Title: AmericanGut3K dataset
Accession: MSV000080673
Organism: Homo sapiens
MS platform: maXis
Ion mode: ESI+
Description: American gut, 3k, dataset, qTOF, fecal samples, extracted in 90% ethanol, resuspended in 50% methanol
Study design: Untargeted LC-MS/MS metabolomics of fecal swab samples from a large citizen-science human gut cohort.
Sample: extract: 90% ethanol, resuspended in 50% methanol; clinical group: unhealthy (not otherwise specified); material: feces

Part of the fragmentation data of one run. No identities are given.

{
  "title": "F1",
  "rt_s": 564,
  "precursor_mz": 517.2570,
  "mz": [89.0591, 124.9347, 288.8257, 319.1061, 387.8111, 397.4146, 469.3013, 473.2003, 474.2287, 475.2481, 488.2080, 489.9750, 501.4658, 502.2401, 514.5124, 515.3517, 515.4072, 517.2613],
  "intensity": [501, 630, 458, 387, 387, 358, 415, 645, 616, 373, 1031, 473, 373, 759, 688, 5059, 659, 10000]
}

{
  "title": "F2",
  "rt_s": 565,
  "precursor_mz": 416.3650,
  "mz": [83.0839, 108.0525, 119.0843, 135.0810, 149.0957, 150.0678, 151.0731, 152.0691, 164.0839, 165.0797, 177.0898, 180.1122, 191.1067, 192.1069, 205.1253, 219.1367, 414.2257, 416.3655],
  "intensity": [664, 623, 581, 643, 623, 3921, 8672, 602, 996, 789, 2013, 809, 2075, 1100, 789, 789, 581, 10000]
}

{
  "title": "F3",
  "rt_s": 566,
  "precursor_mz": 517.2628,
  "mz": [110.0088, 137.0909, 186.1254, 420.2299, 421.2310, 431.2137, 434.9814, 446.2404, 463.2323, 487.2075, 487.7294, 489.2313, 502.2422, 502.9051, 514.4743, 514.5099, 515.3491, 517.2602],
  "intensity": [759, 781, 542, 607, 1063, 846, 607, 651, 694, 1085, 542, 1367, 1063, 564, 586, 998, 7764, 10000]
}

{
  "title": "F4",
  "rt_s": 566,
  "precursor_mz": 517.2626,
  "mz": [131.0680, 171.1392, 184.0713, 190.0867, 242.2585, 259.1702, 283.7358, 337.2138, 403.1809, 431.2230, 460.2740, 469.3225, 488.2117, 501.2473, 514.5018, 515.2548, 515.3551, 517.2618],
  "intensity": [725, 907, 725, 699, 855, 881, 933, 829, 984, 699, 725, 777, 1683, 933, 751, 933, 8267, 10000]
}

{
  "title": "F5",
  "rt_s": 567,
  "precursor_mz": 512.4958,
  "mz": [89.0582, 137.1322, 157.1181, 171.1304, 206.1034, 228.2262, 252.2649, 256.2683, 270.2822, 271.2848, 283.1829, 325.0938, 441.8266, 466.4829, 475.1468, 494.5003, 495.4962, 496.5041],
  "intensity": [2466, 1361, 1233, 1532, 1446, 2255, 4085, 2978, 5445, 1489, 1829, 1361, 1532, 1702, 1319, 10000, 2892, 1956]
}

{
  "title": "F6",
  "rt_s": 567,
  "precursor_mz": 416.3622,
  "mz": [85.0990, 119.0816, 135.0798, 150.0679, 151.0729, 152.0804, 153.0821, 163.0724, 165.0929, 177.0882, 191.1030, 205.1206, 206.1231, 227.1300, 276.1995, 341.2914, 357.2491, 416.3631],
  "intensity": [254, 630, 667, 1400, 7065, 1890, 282, 357, 423, 508, 2781, 301, 414, 254, 263, 414, 310, 10000]
}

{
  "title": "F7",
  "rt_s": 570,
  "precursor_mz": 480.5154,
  "mz": [98.9828, 171.1375, 228.2058, 228.2316, 269.1771, 284.2949, 311.1319, 314.3462, 380.0355, 390.0979, 393.3152, 423.3605, 432.3672, 435.3443, 451.3858, 466.3452, 478.2284, 480.5170],
  "intensity": [588, 536, 415, 398, 467, 536, 450, 727, 709, 346, 311, 381, 450, 311, 467, 329, 346, 10000]
}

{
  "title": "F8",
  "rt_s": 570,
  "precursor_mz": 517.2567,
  "mz": [89.0585, 99.0783, 130.0677, 261.2223, 273.2507, 311.1423, 445.1995, 457.1836, 471.2177, 485.3641, 487.2144, 488.2158, 489.2731, 503.2851, 515.2671, 515.3101, 515.3522, 517.2608],
  "intensity": [739, 454, 606, 435, 511, 454, 493, 568, 530, 435, 511, 1459, 644, 435, 1364, 1459, 10000, 7690]
}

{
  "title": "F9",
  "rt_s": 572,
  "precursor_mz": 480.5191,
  "mz": [98.9846, 124.9358, 133.0798, 161.0983, 186.7770, 193.1220, 203.1129, 227.1958, 256.2625, 270.3134, 311.1385, 311.1694, 312.1300, 335.3990, 375.6950, 436.3639, 463.9460, 480.5128],
  "intensity": [1164, 1538, 651, 631, 868, 454, 552, 1065, 927, 612, 848, 454, 552, 887, 533, 454, 493, 10000]
}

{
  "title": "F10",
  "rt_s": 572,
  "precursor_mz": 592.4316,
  "mz": [81.0300, 87.0423, 143.0818, 223.1480, 227.1927, 233.1709, 247.2410, 254.1785, 311.2903, 343.2467, 576.5774, 589.3681, 589.4459, 589.9663, 590.3505, 590.4730, 590.5566, 592.4248],
  "intensity": [2261, 1986, 2261, 2123, 3425, 1918, 2261, 2876, 3972, 1986, 2397, 10000, 2329, 3494, 2739, 5547, 2329, 8354]
}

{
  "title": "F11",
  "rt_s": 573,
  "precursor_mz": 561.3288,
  "mz": [124.0354, 124.0867, 177.1621, 215.1250, 215.1598, 243.1752, 282.2844, 283.2697, 296.8488, 306.7338, 310.2991, 327.3336, 515.3204, 548.3174, 559.2976, 559.3858, 559.5256, 561.3309],
  "intensity": [856, 2590, 685, 878, 535, 514, 856, 514, 600, 535, 1927, 771, 750, 643, 728, 8950, 1948, 10000]
}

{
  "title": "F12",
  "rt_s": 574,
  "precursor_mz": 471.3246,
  "mz": [95.0818, 165.1236, 257.2231, 353.1478, 367.7242, 423.3324, 425.2688, 427.2714, 468.5308, 469.2346, 469.3203],
  "intensity": [7746, 6455, 10000, 8709, 9677, 5161, 6455, 7746, 5161, 8386, 7101]
}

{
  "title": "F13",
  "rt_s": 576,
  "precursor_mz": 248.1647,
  "mz": [107.0553, 124.0854, 148.0846, 165.1110, 229.1572],
  "intensity": [342, 10000, 1410, 534, 363]
}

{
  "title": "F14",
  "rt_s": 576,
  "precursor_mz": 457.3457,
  "mz": [173.0186, 187.1196, 202.1421, 207.1172, 235.2429, 289.1601, 314.3367, 345.1873, 353.2349, 412.2676, 415.2264, 415.2614, 454.3927, 454.4313, 455.1866, 455.3324, 457.3404],
  "intensity": [769, 737, 961, 673, 577, 513, 930, 577, 513, 705, 1154, 1058, 1154, 1154, 897, 1122, 10000]
}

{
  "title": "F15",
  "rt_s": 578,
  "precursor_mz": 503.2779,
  "mz": [202.0752, 311.2846, 399.2407, 401.2465, 457.2647, 458.2756, 459.2963, 459.3360, 500.4451, 501.3596, 503.2833],
  "intensity": [576, 688, 651, 502, 706, 446, 409, 502, 502, 651, 10000]
}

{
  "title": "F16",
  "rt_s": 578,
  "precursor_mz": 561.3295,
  "mz": [80.9468, 89.0589, 124.0828, 125.0871, 133.0799, 175.0928, 281.2944, 282.2804, 310.3150, 353.7101, 377.8053, 381.2121, 517.3359, 559.2224, 559.3279, 559.3817, 559.5136, 561.3287],
  "intensity": [839, 654, 1002, 757, 675, 757, 613, 736, 1268, 593, 552, 695, 654, 634, 613, 10000, 1881, 7300]
}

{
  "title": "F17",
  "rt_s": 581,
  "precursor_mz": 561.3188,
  "mz": [124.0753, 125.0937, 137.0067, 149.0939, 282.2793, 299.3010, 310.3111, 311.3120, 327.3222, 353.2270, 426.0423, 442.5127, 457.2780, 469.2994, 515.3095, 535.0984, 559.3803, 561.3232],
  "intensity": [906, 652, 652, 850, 1304, 680, 2096, 595, 538, 567, 991, 595, 510, 1020, 538, 708, 10000, 6064]
}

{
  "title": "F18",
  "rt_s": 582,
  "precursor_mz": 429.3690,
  "mz": [109.0619, 121.1046, 163.1109, 163.1426, 165.0889, 166.0845, 175.1099, 177.0867, 177.1276, 178.0955, 201.1265, 205.1205, 219.1371, 220.1429, 382.3243, 427.3006, 427.4009, 429.3746],
  "intensity": [1133, 963, 2125, 1105, 6064, 1048, 850, 1274, 935, 1020, 2040, 1558, 1416, 850, 850, 10000, 2437, 8726]
}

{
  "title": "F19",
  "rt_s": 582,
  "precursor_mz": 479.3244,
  "mz": [98.9820, 100.9860, 116.9931, 265.7677, 268.1760, 269.1076, 285.2704, 311.1397, 325.2833, 401.0054, 403.7932, 417.9165, 435.3484, 465.3567, 471.7458, 476.2849, 477.3102, 479.3222],
  "intensity": [10000, 884, 919, 919, 884, 884, 850, 1497, 919, 681, 1327, 748, 1531, 1157, 714, 1259, 1088, 8164]
}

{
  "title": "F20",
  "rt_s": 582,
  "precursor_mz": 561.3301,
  "mz": [85.0300, 87.0427, 117.0541, 124.0827, 158.0852, 282.2772, 291.2165, 310.2980, 341.2933, 360.3691, 371.7082, 457.2748, 515.3160, 516.3409, 559.3831, 559.4470, 559.5073, 561.3244],
  "intensity": [536, 598, 639, 1403, 639, 2083, 681, 845, 577, 577, 701, 866, 2578, 577, 10000, 763, 1113, 6040]
}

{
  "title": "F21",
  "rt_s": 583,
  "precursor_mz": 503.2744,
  "mz": [87.0404, 137.1313, 264.2174, 349.3425, 394.1532, 438.0507, 457.2734, 458.2841, 478.3133, 490.9046, 500.4375, 501.3353, 501.3712, 503.2806],
  "intensity": [540, 1111, 571, 920, 635, 508, 1428, 508, 1174, 635, 730, 698, 1333, 10000]
}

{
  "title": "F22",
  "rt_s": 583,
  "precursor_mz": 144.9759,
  "mz": [121.9637, 123.9625, 131.9600],
  "intensity": [10000, 737, 2715]
}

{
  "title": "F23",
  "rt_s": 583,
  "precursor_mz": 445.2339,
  "mz": [115.0714, 139.0660, 147.1131, 183.0592, 204.1070, 218.1290, 221.2216, 267.1905, 304.9763, 347.1232, 398.8846, 399.2225, 404.3876, 408.2176, 429.0800, 443.2928, 443.3299],
  "intensity": [1294, 1059, 1412, 1000, 1235, 1294, 941, 1294, 1941, 1294, 1177, 2001, 1471, 1412, 1118, 6178, 10000]
}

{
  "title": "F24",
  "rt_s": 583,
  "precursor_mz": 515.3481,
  "mz": [144.0776, 207.1710, 272.6967, 417.2229, 447.2413, 457.3436, 461.2449, 469.3120, 473.2655, 494.5344, 505.4438, 510.4853, 512.1923, 512.2782, 512.4935, 513.3780, 513.5059, 515.3516],
  "intensity": [603, 891, 747, 517, 575, 517, 718, 718, 718, 460, 632, 546, 489, 776, 1035, 920, 1523, 10000]
}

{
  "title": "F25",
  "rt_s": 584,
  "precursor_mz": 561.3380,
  "mz": [85.0401, 124.0836, 130.0598, 153.0899, 185.1302, 227.1182, 227.2033, 255.2267, 278.1737, 281.2924, 310.3053, 457.2711, 480.3230, 518.9877, 547.3336, 559.0746, 559.3801, 559.5312],
  "intensity": [819, 819, 506, 674, 651, 651, 1494, 3252, 506, 554, 1085, 988, 651, 530, 795, 867, 10000, 1615]
}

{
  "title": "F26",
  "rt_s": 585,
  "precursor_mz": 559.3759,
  "mz": [87.0426, 117.0896, 124.0826, 125.0808, 183.0616, 203.2174, 227.2014, 240.0650, 255.2307, 283.2549, 370.2180, 425.2994, 515.3384, 539.5242, 556.3177, 556.3863, 557.3685, 559.3779],
  "intensity": [1522, 761, 2201, 1467, 897, 679, 1087, 625, 2065, 1332, 707, 842, 625, 897, 761, 1414, 1766, 10000]
}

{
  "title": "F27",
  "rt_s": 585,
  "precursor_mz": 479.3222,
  "mz": [98.9835, 123.1216, 133.0849, 264.8515, 267.2919, 277.0546, 314.0180, 435.3495, 436.3568, 437.3648, 476.2914, 479.3211],
  "intensity": [3296, 895, 1201, 480, 655, 437, 611, 415, 1113, 371, 393, 10000]
}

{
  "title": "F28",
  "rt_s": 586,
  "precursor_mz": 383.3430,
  "mz": [131.0799, 139.1462, 159.0883, 171.1368, 172.0973, 186.1136, 187.1203, 188.1244, 200.1317, 203.1249, 213.1409, 339.3892, 368.3154, 381.2988, 383.3380],
  "intensity": [663, 773, 608, 608, 663, 884, 3481, 718, 470, 773, 635, 773, 552, 470, 10000]
}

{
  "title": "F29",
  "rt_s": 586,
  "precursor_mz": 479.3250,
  "mz": [98.9827, 124.9333, 142.9449, 246.3086, 283.1683, 283.2627, 311.3034, 321.3224, 328.2190, 353.2158, 356.3019, 390.3141, 420.2363, 435.3411, 435.3652, 477.2444, 477.4181, 479.3214],
  "intensity": [7402, 1038, 765, 2952, 765, 574, 874, 629, 656, 574, 683, 629, 547, 547, 820, 519, 547, 10000]
}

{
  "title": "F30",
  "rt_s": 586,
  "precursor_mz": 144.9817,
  "mz": [121.9639, 131.9591, 144.9793],
  "intensity": [10000, 2622, 3240]
}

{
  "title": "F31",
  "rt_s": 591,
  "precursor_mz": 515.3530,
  "mz": [98.9840, 124.9414, 239.1594, 239.1768, 255.2280, 257.1424, 283.2468, 299.2771, 341.0446, 411.0440, 411.2730, 473.3648, 474.7217, 487.2019, 498.4034, 512.5118, 513.4922, 515.3488],
  "intensity": [847, 593, 621, 678, 621, 1497, 763, 819, 1074, 763, 593, 734, 678, 734, 649, 621, 706, 10000]
}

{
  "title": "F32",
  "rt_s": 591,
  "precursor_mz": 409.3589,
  "mz": [149.1301, 159.1127, 174.1139, 186.1104, 187.1206, 189.1632, 191.1851, 199.1130, 258.2307, 348.2512, 349.2336, 363.3113, 409.3560],
  "intensity": [414, 575, 483, 644, 690, 460, 735, 552, 621, 391, 437, 552, 10000]
}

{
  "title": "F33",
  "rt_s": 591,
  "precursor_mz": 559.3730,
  "mz": [87.0429, 117.0865, 138.9735, 158.9624, 177.1078, 178.9979, 193.1897, 223.1438, 285.1287, 311.2917, 513.3270, 515.3096, 515.3521, 516.3112, 538.5330, 541.5245, 556.4939, 556.5411],
  "intensity": [4814, 4814, 4074, 4814, 4814, 6109, 5000, 4074, 5556, 10000, 5742, 6665, 4630, 6298, 5926, 5370, 6109, 6665]
}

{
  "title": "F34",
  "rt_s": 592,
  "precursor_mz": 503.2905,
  "mz": [284.3282, 301.8232, 354.2327, 412.2756, 457.2832, 461.3724, 487.4926, 500.3698, 501.3663, 503.2848],
  "intensity": [391, 370, 370, 391, 1008, 453, 494, 864, 1029, 10000]
}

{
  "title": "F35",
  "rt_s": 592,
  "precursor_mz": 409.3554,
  "mz": [166.9407, 171.0842, 185.1119, 186.1098, 200.1405, 241.1673, 291.1320, 319.9491, 407.1855, 409.3566],
  "intensity": [454, 454, 537, 930, 537, 434, 454, 889, 1074, 10000]
}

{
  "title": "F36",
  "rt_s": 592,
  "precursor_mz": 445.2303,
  "mz": [119.0798, 161.1251, 227.1899, 234.1494, 243.1185, 274.9924, 307.2983, 339.0930, 341.2018, 399.2345, 401.2279, 443.2957, 443.3413],
  "intensity": [2716, 2608, 2608, 3261, 2716, 2934, 2500, 3152, 2065, 3803, 2500, 4129, 10000]
}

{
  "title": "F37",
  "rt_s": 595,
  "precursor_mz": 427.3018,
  "mz": [90.9770, 101.0685, 165.0881, 211.0854, 215.1314, 233.1431, 341.1917, 388.1602, 404.9762, 424.4486, 425.3715, 425.4643, 427.3005],
  "intensity": [679, 974, 944, 797, 649, 944, 649, 767, 472, 944, 531, 708, 10000]
}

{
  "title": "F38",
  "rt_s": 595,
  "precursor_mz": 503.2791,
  "mz": [87.0460, 151.0966, 193.1628, 357.1916, 369.2260, 399.2418, 457.2704, 458.2772, 460.3132, 460.8466, 477.3920, 482.1577, 483.2191, 500.3564, 501.3755, 503.2787],
  "intensity": [920, 718, 1092, 489, 804, 833, 3047, 690, 776, 546, 489, 632, 862, 489, 1207, 10000]
}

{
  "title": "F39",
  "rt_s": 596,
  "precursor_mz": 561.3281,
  "mz": [125.0905, 133.0182, 250.2516, 257.2197, 297.1994, 309.3305, 310.3070, 328.8494, 341.1484, 457.2772, 515.3239, 525.4770, 552.1942, 558.5447, 559.2242, 559.3802, 559.5171, 561.3284],
  "intensity": [651, 504, 693, 399, 651, 588, 1135, 399, 525, 945, 1407, 672, 441, 567, 525, 7163, 1954, 10000]
}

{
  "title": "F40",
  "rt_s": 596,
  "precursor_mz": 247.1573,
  "mz": [124.0850, 148.0874, 165.1114, 189.8103],
  "intensity": [10000, 2069, 1342, 402]
}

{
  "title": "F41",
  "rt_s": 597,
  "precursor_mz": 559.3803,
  "mz": [87.0435, 88.0476, 124.0702, 165.0855, 185.1310, 203.1221, 351.2882, 360.2102, 378.2666, 399.2338, 470.3070, 474.4692, 515.3062, 556.3259, 556.3640, 556.6438, 557.4136, 559.3844],
  "intensity": [1526, 2338, 942, 1364, 942, 909, 974, 1071, 1006, 1071, 876, 1071, 2695, 974, 2891, 1136, 974, 10000]
}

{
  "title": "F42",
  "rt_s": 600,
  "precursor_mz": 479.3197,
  "mz": [89.0570, 90.9749, 98.9824, 100.0819, 124.1160, 124.9351, 133.0832, 227.2007, 267.1718, 311.1397, 435.3608, 436.3671, 475.8388, 476.3152, 477.5056, 479.3228],
  "intensity": [801, 891, 1187, 891, 771, 742, 564, 801, 1603, 979, 950, 623, 653, 475, 623, 10000]
}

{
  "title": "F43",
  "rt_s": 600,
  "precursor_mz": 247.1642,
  "mz": [107.0591, 124.0860, 125.0835, 148.0836, 149.0812, 151.1367, 165.1118, 206.1414, 219.0609, 231.1243, 247.1638],
  "intensity": [533, 10000, 952, 724, 362, 305, 1962, 1067, 648, 381, 2172]
}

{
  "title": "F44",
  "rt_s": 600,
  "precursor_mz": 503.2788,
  "mz": [98.9103, 182.1160, 399.2375, 437.1888, 437.2318, 457.2758, 465.0185, 501.3373, 501.3829, 501.4142, 503.2788],
  "intensity": [656, 1019, 486, 583, 679, 704, 413, 898, 850, 656, 10000]
}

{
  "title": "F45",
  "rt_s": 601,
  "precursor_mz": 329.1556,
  "mz": [135.0764, 186.2186, 247.8660, 326.3752, 327.3671, 329.1572],
  "intensity": [1705, 635, 569, 569, 535, 10000]
}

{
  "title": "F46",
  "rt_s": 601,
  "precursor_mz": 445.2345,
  "mz": [205.7968, 299.1486, 366.1899, 399.2396, 400.2352, 404.9808, 443.2969, 443.3336],
  "intensity": [1869, 2429, 2710, 4018, 4859, 2149, 10000, 5046]
}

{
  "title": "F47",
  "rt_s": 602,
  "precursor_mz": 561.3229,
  "mz": [87.0379, 124.0837, 165.0891, 167.9628, 173.1271, 310.3119, 324.2922, 327.3589, 427.0062, 457.2755, 479.3226, 494.2410, 494.5541, 515.3232, 541.2616, 559.3829, 559.5080, 561.3221],
  "intensity": [531, 920, 584, 319, 584, 1080, 354, 885, 549, 708, 850, 389, 319, 1204, 389, 9556, 513, 10000]
}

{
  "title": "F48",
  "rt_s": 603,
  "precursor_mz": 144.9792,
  "mz": [119.9736, 121.9636, 122.0149, 131.9607, 144.9818],
  "intensity": [1030, 10000, 466, 3186, 4241]
}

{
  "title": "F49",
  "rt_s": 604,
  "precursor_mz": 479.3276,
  "mz": [98.9815, 219.1976, 238.1276, 311.1308, 312.1490, 411.1865, 412.9896, 465.3565, 473.6753, 475.2779, 477.2539, 477.2906, 479.3251],
  "intensity": [2913, 1101, 642, 436, 757, 367, 642, 436, 436, 390, 390, 436, 10000]
}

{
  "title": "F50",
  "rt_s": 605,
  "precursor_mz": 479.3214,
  "mz": [98.9809, 116.9926, 124.9390, 201.8750, 227.1967, 278.7157, 283.2659, 309.1067, 311.1269, 311.2961, 313.3510, 320.2581, 323.2625, 411.0007, 436.3596, 442.2917, 473.8999, 479.3236],
  "intensity": [1638, 499, 1030, 764, 499, 452, 421, 328, 328, 390, 468, 406, 328, 359, 359, 328, 499, 10000]
}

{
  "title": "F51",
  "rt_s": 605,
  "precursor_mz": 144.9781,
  "mz": [121.9635, 123.9700, 131.9592, 133.9557, 144.9801],
  "intensity": [10000, 575, 2644, 644, 5815]
}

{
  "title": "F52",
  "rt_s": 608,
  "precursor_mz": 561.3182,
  "mz": [121.0981, 124.0794, 132.9633, 173.1328, 208.0996, 239.0840, 255.1427, 282.2727, 310.3052, 353.2330, 468.2891, 491.3738, 515.3184, 558.0372, 558.3770, 559.3839, 559.5190, 561.3226],
  "intensity": [436, 576, 312, 389, 421, 358, 343, 545, 529, 374, 405, 436, 561, 343, 452, 3862, 1636, 10000]
}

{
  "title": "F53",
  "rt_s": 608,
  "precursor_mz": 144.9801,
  "mz": [121.9317, 121.9649, 131.9379, 131.9595, 144.9805],
  "intensity": [491, 10000, 462, 2179, 3623]
}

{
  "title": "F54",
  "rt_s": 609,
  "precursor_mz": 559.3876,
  "mz": [87.0411, 97.0621, 189.1598, 226.1145, 242.2935, 261.1705, 273.1724, 342.1826, 411.2806, 458.2838, 498.4409, 515.3193, 516.3323, 539.3954, 556.3728, 556.4097, 557.3849, 559.3794],
  "intensity": [499, 579, 739, 459, 479, 638, 798, 399, 539, 399, 459, 1577, 839, 659, 659, 579, 1437, 10000]
}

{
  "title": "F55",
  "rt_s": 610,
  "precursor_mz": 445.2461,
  "mz": [161.0770, 208.8799, 275.0882, 283.1560, 295.1971, 399.2338, 427.3524, 442.9803, 443.2895, 443.3447],
  "intensity": [3492, 4443, 2540, 5874, 3016, 2858, 4921, 4443, 10000, 9209]
}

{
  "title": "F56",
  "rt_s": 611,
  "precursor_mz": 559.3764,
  "mz": [80.1018, 80.9449, 87.0424, 124.0852, 237.1280, 328.2252, 360.1712, 479.3126, 515.3138, 516.3374, 518.9794, 556.3348, 556.5001, 557.0397, 557.3759, 557.4160, 557.5052, 559.3827],
  "intensity": [493, 531, 816, 588, 550, 588, 512, 588, 1479, 892, 550, 702, 607, 531, 1348, 1006, 645, 10000]
}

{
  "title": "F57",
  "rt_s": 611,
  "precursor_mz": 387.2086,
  "mz": [91.9710, 160.0410, 160.0984, 189.1656, 295.2002, 297.7421, 339.2550, 341.1921, 343.1999, 380.8432, 385.2608],
  "intensity": [2137, 1965, 1965, 2905, 3161, 2735, 1880, 7095, 1453, 4187, 10000]
}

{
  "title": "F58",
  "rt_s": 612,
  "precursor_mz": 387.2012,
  "mz": [80.9425, 109.0992, 119.0810, 123.1199, 216.9184, 225.0424, 249.1027, 270.2698, 283.1523, 297.9031, 341.1982, 371.2261, 385.2117, 385.2515, 385.2909, 385.3473, 387.1981],
  "intensity": [400, 527, 564, 327, 418, 527, 509, 491, 364, 545, 564, 291, 382, 2181, 964, 454, 10000]
}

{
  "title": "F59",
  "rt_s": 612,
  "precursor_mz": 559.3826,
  "mz": [80.9457, 87.0424, 131.0101, 238.0669, 330.8453, 448.0422, 515.3185, 516.3340, 531.6995, 533.2114, 541.0405, 541.3625, 552.8857, 556.3593, 556.4268, 557.3344, 557.3942, 559.3817],
  "intensity": [464, 1571, 752, 708, 464, 487, 1438, 1129, 752, 420, 575, 398, 398, 663, 885, 509, 1305, 10000]
}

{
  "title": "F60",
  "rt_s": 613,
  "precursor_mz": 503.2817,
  "mz": [184.8762, 287.9876, 318.1797, 399.2388, 457.2710, 458.2663, 500.3684, 501.3361, 503.2803],
  "intensity": [566, 566, 620, 458, 701, 674, 647, 782, 10000]
}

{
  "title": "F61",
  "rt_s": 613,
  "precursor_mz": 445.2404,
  "mz": [123.0410, 159.0775, 177.1158, 216.9225, 341.1898, 399.2383, 402.2373, 402.3727, 443.3020, 443.3407, 445.2437],
  "intensity": [727, 677, 802, 576, 551, 1203, 677, 627, 1378, 1954, 10000]
}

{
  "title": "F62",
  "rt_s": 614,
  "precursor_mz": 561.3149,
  "mz": [92.9761, 98.9850, 154.0520, 226.9473, 283.2804, 298.9938, 309.3300, 325.0450, 330.8206, 469.3126, 477.4057, 515.3223, 515.8427, 516.3311, 555.8525, 559.2960, 559.3880, 559.5235],
  "intensity": [868, 1189, 707, 739, 611, 675, 836, 643, 1093, 611, 1028, 1350, 836, 1125, 1253, 643, 10000, 3825]
}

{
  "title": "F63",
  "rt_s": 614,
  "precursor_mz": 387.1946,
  "mz": [90.9758, 111.1131, 133.0822, 177.1633, 190.8985, 263.2394, 283.1481, 322.3093, 339.2643, 340.3332, 341.1836, 368.2077, 385.2204, 385.2590],
  "intensity": [5096, 4528, 3585, 3209, 4716, 7738, 5284, 5661, 3585, 6417, 4716, 4151, 5096, 10000]
}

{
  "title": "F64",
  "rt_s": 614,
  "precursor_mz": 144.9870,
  "mz": [121.9640, 122.0516, 124.0540, 127.9668, 131.9595, 133.9610],
  "intensity": [10000, 507, 405, 524, 4004, 355]
}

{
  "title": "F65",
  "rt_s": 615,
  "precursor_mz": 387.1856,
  "mz": [283.1547, 304.9687, 341.1980, 343.2023, 369.2814, 371.1873, 385.2554, 385.2876, 385.3539],
  "intensity": [3462, 3269, 3749, 2788, 2115, 1731, 10000, 7497, 3749]
}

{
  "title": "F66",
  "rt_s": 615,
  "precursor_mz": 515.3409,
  "mz": [120.0957, 133.0257, 163.9701, 233.1093, 237.9468, 248.2444, 284.2622, 286.2612, 311.2956, 457.3411, 467.3020, 470.3077, 471.8868, 504.3191, 512.3589, 512.4044, 512.4733, 513.5119],
  "intensity": [5918, 5103, 5715, 4082, 5715, 4082, 3265, 4285, 4285, 3877, 5715, 7141, 4491, 5306, 5715, 6123, 10000, 4082]
}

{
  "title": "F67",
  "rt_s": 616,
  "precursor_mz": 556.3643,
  "mz": [178.1149, 180.1130, 203.1320, 246.1938, 271.0190, 457.2804, 510.4017, 516.3504, 535.5258, 541.3393, 553.2820, 553.3500, 553.8539, 554.1396, 554.2414, 554.3654, 554.4215, 554.6122],
  "intensity": [6323, 2942, 4707, 3382, 3823, 2942, 3382, 3235, 3677, 3088, 3088, 5587, 6177, 3530, 3823, 3530, 10000, 5440]
}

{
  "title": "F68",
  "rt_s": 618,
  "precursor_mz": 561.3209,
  "mz": [117.9571, 159.0367, 183.0596, 185.1478, 310.3023, 328.8500, 330.1922, 459.2817, 470.3169, 495.2918, 496.2337, 515.3196, 517.3330, 558.3478, 559.3052, 559.3820, 559.5202, 561.3245],
  "intensity": [674, 412, 450, 543, 1049, 487, 543, 431, 506, 524, 431, 1423, 468, 637, 580, 9492, 2490, 10000]
}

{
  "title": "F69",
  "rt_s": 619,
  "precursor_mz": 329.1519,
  "mz": [90.9728, 158.9630, 239.3024, 245.8684, 259.9075, 283.1476, 329.1561],
  "intensity": [2086, 629, 1115, 886, 486, 685, 10000]
}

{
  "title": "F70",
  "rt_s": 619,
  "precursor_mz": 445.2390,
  "mz": [80.9490, 276.9926, 300.1554, 359.0313, 399.2541, 443.2581, 443.3038, 443.3313, 443.3745, 445.2401],
  "intensity": [396, 683, 441, 485, 991, 352, 837, 1079, 573, 10000]
}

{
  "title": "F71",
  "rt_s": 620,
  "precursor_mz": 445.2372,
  "mz": [139.0600, 162.9961, 202.0611, 295.1823, 299.1394, 399.2297, 404.9737, 427.3152, 439.3539, 443.3328, 443.3861, 445.2425],
  "intensity": [496, 436, 646, 301, 256, 1383, 301, 436, 271, 3713, 632, 10000]
}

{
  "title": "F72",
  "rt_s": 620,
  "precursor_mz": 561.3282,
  "mz": [107.1304, 107.9653, 184.9856, 309.1869, 327.3288, 426.9665, 458.2808, 496.8811, 515.3150, 527.1884, 546.5256, 551.8777, 557.1786, 558.4237, 559.1484, 559.3740, 559.5121, 561.3243],
  "intensity": [741, 436, 719, 545, 654, 697, 349, 414, 959, 523, 523, 610, 392, 523, 479, 9761, 2876, 10000]
}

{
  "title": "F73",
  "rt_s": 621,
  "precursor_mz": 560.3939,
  "mz": [80.9485, 81.0293, 89.0600, 146.0821, 203.1207, 227.1222, 279.1698, 351.0627, 390.8411, 417.7807, 457.2679, 469.3166, 515.2889, 515.3215, 516.3303, 557.4005, 558.3864, 558.4525],
  "intensity": [5103, 4695, 4695, 6531, 8164, 8164, 4899, 4491, 4491, 6122, 7756, 4695, 4899, 7963, 6329, 10000, 4695, 7146]
}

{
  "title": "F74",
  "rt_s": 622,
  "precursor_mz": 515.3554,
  "mz": [280.2008, 283.2608, 318.7884, 341.7832, 385.2155, 411.2712, 435.7108, 493.0978, 512.4578, 513.3378, 513.3881, 515.3561],
  "intensity": [578, 607, 723, 665, 549, 751, 665, 751, 607, 462, 781, 10000]
}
